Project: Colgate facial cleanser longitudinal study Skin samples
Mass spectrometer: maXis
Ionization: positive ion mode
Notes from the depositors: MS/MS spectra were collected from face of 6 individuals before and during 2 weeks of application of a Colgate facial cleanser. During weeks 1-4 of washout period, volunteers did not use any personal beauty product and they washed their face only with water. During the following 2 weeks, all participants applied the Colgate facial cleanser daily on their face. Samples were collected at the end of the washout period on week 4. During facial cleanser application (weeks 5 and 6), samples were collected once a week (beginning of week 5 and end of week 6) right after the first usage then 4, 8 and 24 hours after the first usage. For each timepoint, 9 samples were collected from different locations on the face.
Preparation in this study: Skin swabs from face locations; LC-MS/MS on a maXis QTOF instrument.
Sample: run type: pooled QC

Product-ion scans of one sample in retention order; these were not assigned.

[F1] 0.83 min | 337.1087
85.0616	10
158.9621	16
193.1795	5
267.1598	8
273.0565	7
300.6892	3
303.8809	3
337.1083	100

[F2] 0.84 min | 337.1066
97.1023	12
179.0641	6
208.9929	11
233.0886	13
281.1762	6
300.2808	3
337.1056	100

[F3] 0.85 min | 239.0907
111.0832	31
189.0311	4
239.0884	100

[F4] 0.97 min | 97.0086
87.2399	8
97.0094	100

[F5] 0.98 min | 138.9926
84.9632	100
102.9743	25
114.0174	6
120.0417	17
120.9785	68
138.9906	58

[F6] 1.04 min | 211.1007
105.0444	5
149.0678	100
150.1407	7
184.9626	32

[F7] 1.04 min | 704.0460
187.0965	14
253.8967	5
417.1175	3
425.0275	8
524.7182	17
607.2298	13
644.0232	100
662.1860	5
664.9330	5
685.7784	7
686.1121	5
688.5498	5

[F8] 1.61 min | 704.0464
84.0856	26
307.7986	6
308.1786	6
319.7361	6
419.0987	16
445.1171	16
451.9982	6
479.8459	6
562.0002	11
571.7349	7
576.3367	6
644.0182	100
644.9909	5
646.0474	16
648.6332	5

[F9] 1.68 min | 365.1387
149.0267	26
161.1996	8
203.1479	8
317.8031	8
323.1730	8
331.1777	19
363.2374	18
363.2573	22
365.1379	100

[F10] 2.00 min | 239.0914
154.0935	17
163.0772	100
180.1095	54

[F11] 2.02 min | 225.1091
109.1012	24
170.9546	34
206.0152	10
207.0941	22
225.1078	100

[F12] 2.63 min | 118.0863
118.0337	12
118.0869	100
118.1225	15

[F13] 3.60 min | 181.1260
107.0515	5
113.0254	3
141.0562	5
163.1153	100
164.1180	18
181.1275	90

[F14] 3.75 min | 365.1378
117.0890	63
148.9924	29
162.9745	36
167.0267	20
169.0919	80
178.9898	100
214.0257	19
249.0830	48
255.0992	64
283.0972	51
288.1193	67
320.9615	43
331.1407	51
331.2031	48
344.9868	67

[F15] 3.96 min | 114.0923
76.9969	6
90.0209	25
95.0183	37
114.0903	100
